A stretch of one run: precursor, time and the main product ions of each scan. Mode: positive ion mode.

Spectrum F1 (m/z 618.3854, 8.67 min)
strong (>30%): 618.386
medium (5-30%): 455.982 477.981 540.000 558.009
weak (<5%): 218.917 226.947 247.928 280.888 290.924 291.933 309.944 311.941 331.952 349.960 352.940 393.961 395.965 413.974 415.965 457.980 475.992 476.990 517.327 517.830 541.003 559.018 615.627

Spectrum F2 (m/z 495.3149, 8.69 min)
strong (>30%): 495.314
weak (<5%): 90.975 158.962 184.885 185.883 226.948 242.847 252.872 311.289

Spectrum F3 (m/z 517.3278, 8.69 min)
strong (>30%): 517.327
weak (<5%): 158.963 184.886

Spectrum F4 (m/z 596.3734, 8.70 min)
strong (>30%): 596.373
medium (5-30%): 200.948
weak (<5%): 80.945 226.946 227.198 311.292 312.324 326.891 337.306 495.320 495.815 593.603

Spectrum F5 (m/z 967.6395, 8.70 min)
strong (>30%): 967.640
weak (<5%): 158.962 226.948 311.291 352.895 965.600

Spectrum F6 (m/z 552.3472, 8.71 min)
strong (>30%): 552.347
weak (<5%): 89.057 337.304 397.203 550.617

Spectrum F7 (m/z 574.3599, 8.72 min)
strong (>30%): 574.360
weak (<5%): 128.948 571.349

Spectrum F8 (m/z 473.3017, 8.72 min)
strong (>30%): 473.300
medium (5-30%): 64.974 200.951

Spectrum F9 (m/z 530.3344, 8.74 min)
strong (>30%): 530.334
weak (<5%): 200.950 337.305

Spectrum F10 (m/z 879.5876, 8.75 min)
strong (>30%): 879.587
weak (<5%): 158.960 200.949 312.293 336.920 877.572

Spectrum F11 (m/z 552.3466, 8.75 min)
strong (>30%): 552.348
medium (5-30%): 158.961 226.946 550.617
weak (<5%): 200.950 216.919

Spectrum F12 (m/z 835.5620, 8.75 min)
strong (>30%): 835.563
weak (<5%): 833.547

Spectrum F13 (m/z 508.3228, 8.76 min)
strong (>30%): 508.321
weak (<5%): 184.887 337.302 505.328

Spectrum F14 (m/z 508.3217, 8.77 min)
strong (>30%): 508.322
weak (<5%): 184.886 256.261 283.261

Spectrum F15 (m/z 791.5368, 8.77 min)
strong (>30%): 791.537
weak (<5%): 789.521

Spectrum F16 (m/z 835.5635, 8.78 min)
strong (>30%): 835.562
medium (5-30%): 226.947
weak (<5%): 90.974 158.961 200.948 307.258 336.923 362.917 368.877 430.904 768.803 793.828 809.153 813.158 813.493 832.515 833.017 833.466 833.545

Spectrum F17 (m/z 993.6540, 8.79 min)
strong (>30%): 993.651
medium (5-30%): 226.948
weak (<5%): 90.976 158.966 200.944 310.922 336.925 378.907 404.900 456.840 582.868 791.542 989.646 991.644

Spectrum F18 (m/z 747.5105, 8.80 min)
strong (>30%): 747.511
weak (<5%): 200.949

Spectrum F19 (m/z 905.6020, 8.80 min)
strong (>30%): 905.602
weak (<5%): 226.947

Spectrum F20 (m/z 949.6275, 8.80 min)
strong (>30%): 949.627
weak (<5%): 158.960 200.949 216.920 218.912 226.946 336.921 368.885 378.905 404.912 540.887 919.546 925.892 945.676 947.577

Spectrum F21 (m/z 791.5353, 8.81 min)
strong (>30%): 789.520 791.534
medium (5-30%): 158.961 200.947 226.948 725.436 769.134 769.465 769.805 788.495 788.982
weak (<5%): 632.885 725.123 753.984 761.959 768.804 772.706

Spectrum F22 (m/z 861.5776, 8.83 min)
strong (>30%): 861.576

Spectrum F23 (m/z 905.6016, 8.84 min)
strong (>30%): 905.603
medium (5-30%): 158.963 200.951 216.922 226.948 362.924 430.904 881.874 903.544
weak (<5%): 140.064 307.259 368.880 817.546 837.488 902.055 903.598 903.868

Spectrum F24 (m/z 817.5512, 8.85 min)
strong (>30%): 817.551
weak (<5%): 226.946 793.819 794.144

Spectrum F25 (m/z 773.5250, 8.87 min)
strong (>30%): 773.526
weak (<5%): 226.948

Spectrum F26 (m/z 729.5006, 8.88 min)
strong (>30%): 729.500
weak (<5%): 729.387

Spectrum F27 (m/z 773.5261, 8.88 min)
strong (>30%): 773.525
weak (<5%): 200.949 226.947 307.253 708.463 725.439 749.455 749.781 754.131 771.487

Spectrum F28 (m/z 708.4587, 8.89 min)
strong (>30%): 708.457
medium (5-30%): 337.304 705.430 705.929 706.432
weak (<5%): 144.076 158.961 200.947 226.946 307.263 338.309 642.407 642.916 666.402 706.930

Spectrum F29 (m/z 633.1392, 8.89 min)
strong (>30%): 633.139
medium (5-30%): 226.948 631.468
weak (<5%): 158.961 307.260 310.825 612.385 612.707 631.409

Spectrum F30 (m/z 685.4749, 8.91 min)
strong (>30%): 685.475
weak (<5%): 216.921 226.948 683.926

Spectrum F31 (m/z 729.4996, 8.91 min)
strong (>30%): 729.499
medium (5-30%): 226.948 320.857
weak (<5%): 200.948 307.259 308.264 390.863 420.901 681.747 685.427 697.431 698.432 705.432 710.093 710.430 710.782 726.445 727.451 727.952

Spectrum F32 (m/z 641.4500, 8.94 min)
strong (>30%): 641.450
medium (5-30%): 311.291
weak (<5%): 109.100 158.962 200.947 226.948 242.841 242.934 252.870 283.258 307.259 626.619 626.867 638.138 638.382 638.586 639.398 639.606 639.899

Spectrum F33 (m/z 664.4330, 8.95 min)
strong (>30%): 664.436
medium (5-30%): 158.959 200.946 311.292 598.392 598.895 648.886 661.909 662.409 662.910
weak (<5%): 184.889 226.950 264.919 321.857 607.381 641.391 648.643 661.411 662.659

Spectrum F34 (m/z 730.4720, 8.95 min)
strong (>30%): 730.472
medium (5-30%): 158.962 200.947 226.949 320.858 698.439 710.102 710.440 710.768 727.440 728.480
weak (<5%): 252.872 388.850 456.829 524.815 664.435 686.409 694.432 698.953 711.107

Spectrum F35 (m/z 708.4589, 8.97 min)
strong (>30%): 708.459
medium (5-30%): 200.949 685.423 706.938
weak (<5%): 121.099 158.961 226.948 242.935 307.257 309.279 436.865 676.428 688.739 705.436 705.937 706.445

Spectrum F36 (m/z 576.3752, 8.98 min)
strong (>30%): 574.359 574.862 576.376
weak (<5%): 144.073 158.958 184.882 244.849

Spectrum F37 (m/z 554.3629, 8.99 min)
strong (>30%): 552.347 552.848 554.363
medium (5-30%): 216.920 551.621
weak (<5%): 90.975 158.960

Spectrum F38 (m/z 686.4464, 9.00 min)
strong (>30%): 686.444
medium (5-30%): 90.975 158.960 216.918 226.946 666.077 684.929
weak (<5%): 218.916 307.262 485.303 653.407 653.914 666.400 684.411

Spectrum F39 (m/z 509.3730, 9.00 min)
strong (>30%): 256.259 283.258
medium (5-30%): 90.975 158.965 184.884 257.264 274.257 284.263 509.373

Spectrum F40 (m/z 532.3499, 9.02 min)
strong (>30%): 530.333 530.837 532.352
medium (5-30%): 158.963 200.949 256.264 282.271
weak (<5%): 226.953

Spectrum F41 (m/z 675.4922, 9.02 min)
strong (>30%): 200.949 675.493
medium (5-30%): 128.951 158.962 216.923 226.949 336.921 642.917 672.423 673.428
weak (<5%): 342.768 404.910 642.421 651.737

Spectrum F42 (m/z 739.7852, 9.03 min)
strong (>30%): 739.784
medium (5-30%): 200.949 226.946 640.033 640.370 640.701 695.426 695.765 696.097
weak (<5%): 158.959 216.918 336.927 585.382 641.037 641.375 696.423 707.935 708.474 708.962 725.107 736.455 737.138 737.489 737.966

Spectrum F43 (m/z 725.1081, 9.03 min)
strong (>30%): 725.110
medium (5-30%): 625.362 625.700 626.357 680.752
weak (<5%): 184.884 216.916 226.949 252.877 307.258 320.859 346.776 626.032 626.700 654.916 681.078 685.441 710.436 722.445 722.956 723.417

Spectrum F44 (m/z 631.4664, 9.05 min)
strong (>30%): 631.466
weak (<5%): 90.973 158.963 216.918 226.946 294.860 582.694 628.383

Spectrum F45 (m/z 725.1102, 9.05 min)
strong (>30%): 725.110
medium (5-30%): 625.360 625.692
weak (<5%): 158.961 200.949 226.948 252.870 307.256 393.293 453.318 454.316 497.339 626.025 626.358 630.422 680.748 681.086 681.416 682.089 685.427 700.076 710.435 721.459 722.948 723.446

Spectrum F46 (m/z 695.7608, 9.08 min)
strong (>30%): 695.759
medium (5-30%): 216.919 226.949 596.351
weak (<5%): 158.961 200.946 218.918 307.254 352.893 413.258 414.266 453.314 497.336 498.341 541.363 585.397 596.005 596.678 629.420 651.396 651.732 652.073 664.424 665.431 673.446 692.472 693.428 693.917

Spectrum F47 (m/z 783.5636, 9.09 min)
strong (>30%): 393.291 394.297 413.260
medium (5-30%): 174.947 200.948 216.922 226.948 301.140 307.255 310.924 378.908 395.298 414.265 446.900 695.425 725.102 739.453 739.780 740.115 743.441 752.497 752.980 758.128 758.455 781.487 781.540
weak (<5%): 248.873 780.491

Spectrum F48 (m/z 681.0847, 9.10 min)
strong (>30%): 681.084
medium (5-30%): 216.918 226.947 497.342 581.672
weak (<5%): 200.950 261.128 453.310 541.358 581.342 585.383 636.719 656.394 656.745 678.062 678.422 678.927 679.440

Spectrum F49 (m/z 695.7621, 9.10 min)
strong (>30%): 695.759
medium (5-30%): 90.974 158.961 200.948 216.919 218.918 226.949 453.318 497.334 541.370 651.405 651.735 659.420 664.446
weak (<5%): 284.809 326.896 352.886 409.286 542.367 586.384 596.011 633.140 659.923 663.414 663.922 664.930 671.081 693.413

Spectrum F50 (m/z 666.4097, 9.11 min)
strong (>30%): 663.419 664.429 666.411
medium (5-30%): 158.962 200.949 226.948 566.994 663.924
weak (<5%): 90.976 190.923 307.256 326.895 497.344 498.340 541.363 542.375 566.654 585.389 662.918

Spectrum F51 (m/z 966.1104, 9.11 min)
strong (>30%): 966.108
medium (5-30%): 226.949
weak (<5%): 133.083 158.961 200.950 216.932 307.259 308.260 420.880 556.873 562.712 816.481 816.987 817.493 899.567 900.067 900.577 901.068 922.580 928.582 933.600 943.598 962.631

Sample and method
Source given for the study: Marine Sediment
Mass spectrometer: impact
Method: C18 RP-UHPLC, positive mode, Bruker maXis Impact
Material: marine reef sediment
Extract: 50% methanol
Dataset: SEED Sediment Samples Dec 2018
Accession: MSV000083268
